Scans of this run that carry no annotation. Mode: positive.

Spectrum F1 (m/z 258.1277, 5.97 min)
258.1276 999
243.1047 61
240.0959 25
234.9516 133
84.9601 26
56.9655 12

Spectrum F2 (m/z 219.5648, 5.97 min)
215.0223 71
197.0119 274
191.0853 249
179.0016 70
163.0274 60
106.0371 55
105.0337 999
95.0494 98
56.9655 151
53.0393 42

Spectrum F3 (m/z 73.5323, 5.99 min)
57.0706 105
57.0342 328
56.0502 999

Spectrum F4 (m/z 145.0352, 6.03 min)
145.0351 199
122.0193 999
121.9662 122
97.0079 129
78.9975 64
62.9297 70

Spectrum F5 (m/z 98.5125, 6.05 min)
70.0657 44
56.9655 999

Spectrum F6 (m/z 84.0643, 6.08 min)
56.0502 999

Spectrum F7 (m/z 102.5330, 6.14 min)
88.0235 222
79.0183 302
70.0131 90
56.9655 999

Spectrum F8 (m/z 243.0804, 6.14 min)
243.0798 999
228.0927 79
226.0774 11
215.0852 217
211.0460 9
197.0358 48
188.0308 11
56.9654 24

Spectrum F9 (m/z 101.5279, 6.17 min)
88.0235 159
79.0183 497
70.0131 168
59.0610 42
56.9655 999

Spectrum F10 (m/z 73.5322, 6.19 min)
71.1931 200
58.2292 66
57.0705 164
57.0342 268
56.0502 999
50.9376 61

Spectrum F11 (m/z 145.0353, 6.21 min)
145.0351 230
122.0193 999
121.9662 163
104.0088 49
97.0079 120
78.9975 70
62.9296 59

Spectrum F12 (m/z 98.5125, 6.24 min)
70.0656 41
56.9655 999

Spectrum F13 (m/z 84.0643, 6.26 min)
56.0502 999

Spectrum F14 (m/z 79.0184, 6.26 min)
79.0217 999
75.9011 53
71.4488 139
68.0916 56
67.0893 48
63.9984 722
61.0113 262

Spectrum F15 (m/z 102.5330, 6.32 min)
88.0235 181
79.0183 403
70.0132 138
56.9655 999

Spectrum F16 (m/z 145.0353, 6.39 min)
145.0351 237
122.0193 999
121.9663 220
97.0079 117
78.9975 58
62.9297 103

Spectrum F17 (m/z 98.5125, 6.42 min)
70.0658 66
56.9655 999

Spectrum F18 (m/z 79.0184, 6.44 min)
79.0216 999
72.3791 49
63.9984 512
61.0114 205
57.9605 42
57.2038 47

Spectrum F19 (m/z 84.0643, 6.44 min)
67.0549 42
56.0502 999

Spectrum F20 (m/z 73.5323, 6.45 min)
57.3922 73
57.0706 137
57.0342 365
56.0502 999

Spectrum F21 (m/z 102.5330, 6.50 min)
88.0234 175
79.0184 413
70.0131 104
56.9655 999

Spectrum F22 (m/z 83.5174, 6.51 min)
80.0250 434
71.7316 551
59.3811 350
56.0500 999
51.1245 357

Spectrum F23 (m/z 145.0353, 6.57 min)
145.0351 221
122.0193 999
121.9662 260
97.0080 110
78.9975 60
62.9297 126

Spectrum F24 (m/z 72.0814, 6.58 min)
72.0813 999
57.0580 111
55.0549 454
55.0186 36

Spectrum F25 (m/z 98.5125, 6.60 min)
70.0657 53
57.0454 44
56.9655 999

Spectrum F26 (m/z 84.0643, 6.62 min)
56.0502 999

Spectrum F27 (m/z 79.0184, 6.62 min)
79.0218 999
76.5556 51
71.4506 127
66.5277 68
63.9984 717
61.0113 307

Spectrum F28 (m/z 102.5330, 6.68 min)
88.0234 253
79.0183 380
70.0132 53
56.9655 999

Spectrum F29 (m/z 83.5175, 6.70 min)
71.5931 388
56.0502 999

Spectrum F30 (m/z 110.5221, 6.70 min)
99.0136 75
97.0099 110
96.0096 101
90.9480 44
88.0235 111
88.0046 171
87.0044 999
77.9992 122
72.9376 73
60.0452 60
56.9655 112

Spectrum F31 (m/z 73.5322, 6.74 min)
59.8741 63
57.0704 94
57.0342 317
56.5895 83
56.0502 999

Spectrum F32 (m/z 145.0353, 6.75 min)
145.0352 232
122.0193 999
121.9662 381
104.0088 45
103.9559 51
97.0079 125
78.9975 54
62.9297 156

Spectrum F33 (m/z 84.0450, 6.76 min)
84.0448 999
56.0502 193

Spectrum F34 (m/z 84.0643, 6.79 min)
56.0502 999

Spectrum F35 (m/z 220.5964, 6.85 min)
215.0225 69
197.0120 281
179.0016 88
153.0257 85
149.0484 143
147.0326 40
144.0203 68
131.0379 69
130.0099 95
129.0220 46
121.0045 54
90.9770 199
57.0706 999
56.9655 574

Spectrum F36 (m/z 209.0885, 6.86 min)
167.0126 71
145.0003 112
143.9966 142
126.9901 74
125.9862 179
102.9705 172
85.9634 154
84.9601 999
56.9654 106

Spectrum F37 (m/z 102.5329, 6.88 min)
88.0235 217
79.0184 374
70.0132 137
56.9655 999

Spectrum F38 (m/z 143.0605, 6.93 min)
140.0298 46
122.0192 999
121.9662 586
103.9556 77
97.0080 133
84.9601 48
78.9976 73
62.9297 217

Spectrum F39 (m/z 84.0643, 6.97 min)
71.0748 61
67.0550 44
56.0502 999

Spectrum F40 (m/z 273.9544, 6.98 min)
189.0267 541
169.1963 515
84.9603 999
64.9224 487
64.0561 516
57.0707 626
56.9655 811

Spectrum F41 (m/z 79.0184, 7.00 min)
79.0217 999
72.4033 61
64.8454 43
63.9983 596
61.0112 202

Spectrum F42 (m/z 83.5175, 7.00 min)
60.7953 623
56.0502 999
55.6010 605
55.0550 749

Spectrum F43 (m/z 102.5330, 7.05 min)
88.0236 221
79.0184 517
70.0131 50
56.9655 999

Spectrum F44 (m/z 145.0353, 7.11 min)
145.0352 252
122.0193 999
121.9662 871
103.9559 105
97.0079 122
84.9599 67
78.9974 66
62.9297 356

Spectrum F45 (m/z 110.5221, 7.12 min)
99.0138 80
97.0098 133
96.0096 101
90.9480 42
88.0235 89
88.0046 205
87.0044 999
77.9992 154
72.9377 64
60.0451 53
56.9655 76

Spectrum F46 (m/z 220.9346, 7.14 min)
198.0008 64
174.9844 80
90.9770 999
57.0706 110
56.9655 100

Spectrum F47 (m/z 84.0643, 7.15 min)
56.0502 999

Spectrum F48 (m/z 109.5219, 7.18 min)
96.0097 130
87.0044 999
86.0068 42
77.9992 116
72.9377 40

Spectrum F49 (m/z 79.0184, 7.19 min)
79.0217 999
70.3220 241
63.9985 434
62.0192 55
61.0113 186
55.0151 40
54.5749 40

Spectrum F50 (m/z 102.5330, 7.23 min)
88.0236 201
79.0184 447
70.0133 112
56.9655 999

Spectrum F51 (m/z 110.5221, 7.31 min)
99.0140 74
97.0098 132
96.0096 106
88.0234 76
88.0046 295
87.0044 999
77.9992 138
72.9376 54
69.0452 50
56.9655 58

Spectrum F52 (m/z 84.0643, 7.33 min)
56.0502 999

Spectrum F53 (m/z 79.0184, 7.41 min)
79.0217 999
73.3714 41
68.9220 42
63.9984 482
62.0191 51
61.0113 250

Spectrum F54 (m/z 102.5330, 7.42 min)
88.0235 181
79.0184 321
56.9655 999

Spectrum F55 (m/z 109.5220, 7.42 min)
96.0097 108
87.0044 999
77.9993 114
72.9376 48

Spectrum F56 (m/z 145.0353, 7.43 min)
145.0351 123
122.0192 544
121.9662 999
103.9557 156
97.0079 71
62.9297 495

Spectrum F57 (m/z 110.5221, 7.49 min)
99.0139 92
97.0098 180
96.0096 112
88.0235 85
88.0045 299
87.0044 999
77.9992 128
72.9375 74
69.0453 44
56.9654 57

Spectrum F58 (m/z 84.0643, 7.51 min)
69.0581 40
56.0502 999

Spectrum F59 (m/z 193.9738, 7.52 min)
170.9579 42
135.0441 999
107.0492 179
58.0658 262

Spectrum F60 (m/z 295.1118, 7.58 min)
295.1079 999
280.0866 139
267.1164 44
266.1083 30
265.1013 13
252.0928 273
249.0956 23
225.0968 33
207.0862 31
189.0939 13
180.0878 22
161.0638 19
149.0958 152
90.9770 39

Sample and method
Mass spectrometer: Q Exactive Plus
Method: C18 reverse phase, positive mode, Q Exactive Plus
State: NJ
Extract: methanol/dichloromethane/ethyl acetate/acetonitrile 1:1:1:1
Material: backyard soil
Setting: city
Title: Universtiy of Oklahoma USA soils 2019
Keywords: soil, citizen science
